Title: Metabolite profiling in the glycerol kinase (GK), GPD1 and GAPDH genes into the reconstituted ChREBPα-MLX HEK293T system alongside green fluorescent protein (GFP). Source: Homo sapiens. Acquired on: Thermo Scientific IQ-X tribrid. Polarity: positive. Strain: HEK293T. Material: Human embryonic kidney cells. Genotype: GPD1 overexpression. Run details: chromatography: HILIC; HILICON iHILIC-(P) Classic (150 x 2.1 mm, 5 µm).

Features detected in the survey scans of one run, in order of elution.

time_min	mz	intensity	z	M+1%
11.04	203.159	8.7e4	-	-
11.04	203.165	3.8e4	-	-
11.04	399.901	3.7e4	3	55
11.07	204.148	1.9e5	-	-
11.07	158.129	7.5e4	-	-
11.15	188.176	1.6e5	1	10
11.15	371.266	9.2e4	1	20
11.15	164.128	5.7e4	-	-
11.18	238.637	4.9e4	-	-
11.18	186.137	4.4e4	-	-
11.20	160.076	1.0e5	1	11
11.20	177.103	4.2e4	-	-
11.23	88.087	8.2e4	-	-
11.26	248.143	1.6e5	1	10
11.28	338.526	5.4e4	3	42
11.28	345.251	3.5e4	-	-
11.31	198.209	9.9e4	2	26
11.31	137.071	5.5e4	-	-
11.39	189.149	4.8e4	-	-
11.39	818.948	4.8e4	-	-
11.42	233.655	2.7e5	2	24
11.42	130.086	1.9e5	1	5
11.42	144.139	4.6e4	-	-
11.42	176.876	3.9e4	-	-
11.44	744.682	6.2e4	-	-
11.44	160.902	6.0e4	-	-
11.44	189.150	5.4e4	-	-
11.44	819.049	5.2e4	-	-
11.44	744.590	4.8e4	-	-
11.44	190.158	4.0e4	-	-
11.44	818.848	3.7e4	2	111
11.47	74.097	3.5e5	-	-
11.47	220.648	1.5e5	2	23
11.47	146.165	1.0e5	1	10
11.47	744.499	5.9e4	-	-
11.47	744.773	5.4e4	-	-
11.47	94.930	5.3e4	-	-
11.47	144.928	4.4e4	-	-
11.47	819.249	4.2e4	-	-
11.47	744.864	4.0e4	-	-
11.47	819.149	3.9e4	-	-
11.52	475.054	9.4e4	-	-
11.52	244.166	4.6e4	-	-
11.55	115.087	5.7e5	1	5
11.55	174.124	3.8e4	-	-
11.58	250.051	3.1e5	1	6
11.58	214.647	2.5e5	2	18
11.58	714.728	1.4e5	-	-
11.58	714.645	1.3e5	-	-
11.58	266.056	1.0e5	-	-
11.58	191.139	1.0e5	-	-
11.58	382.016	8.3e4	-	-
11.58	397.990	7.4e4	-	-
11.58	571.153	7.4e4	-	-
11.58	714.394	5.9e4	-	-
11.58	779.339	5.2e4	-	-
11.58	587.127	4.9e4	-	-
11.58	200.184	4.7e4	-	-
11.58	857.472	4.4e4	-	-
11.58	400.245	4.2e4	-	-
11.58	349.119	3.8e4	-	-
11.58	857.172	3.7e4	2	96
11.58	155.155	3.4e4	-	-
11.60	184.074	6.0e5	1	5
11.60	322.060	1.1e5	-	-
11.60	258.111	1.0e5	-	-
11.60	719.059	1.0e5	1	20
11.60	703.085	1.0e5	1	24
11.60	309.095	5.8e4	-	-
11.60	385.074	3.8e4	-	-
11.63	665.130	5.3e5	1	27
11.63	367.136	4.8e5	1	17
11.63	286.056	4.0e5	-	-
11.63	681.104	3.2e5	1	26
11.63	276.072	3.0e5	1	12
11.63	194.085	1.9e5	1	7
11.63	258.061	1.7e5	-	-
11.63	779.521	1.4e5	-	-
11.63	714.895	8.4e4	-	-
11.63	425.141	7.9e4	-	-
11.63	80.519	6.7e4	-	-
11.63	660.174	6.5e4	-	-
11.63	80.520	6.3e4	-	-
11.63	260.186	6.1e4	-	-
11.63	240.051	4.8e4	-	-
11.63	194.045	4.7e4	-	-
11.63	228.113	4.6e4	-	-
11.63	492.183	4.0e4	-	-
11.63	986.191	3.9e4	-	-
11.63	212.056	3.6e4	-	-
11.65	343.235	1.5e5	1	18
11.65	190.108	1.3e5	-	-
11.65	555.148	4.6e4	-	-
11.65	571.122	4.2e4	-	-
11.68	234.077	4.9e4	-	-
11.68	715.063	3.6e4	-	-
11.68	366.042	3.5e4	-	-
11.70	179.129	5.8e5	2	20
11.70	779.612	1.2e5	-	-
11.70	779.794	6.6e4	-	-
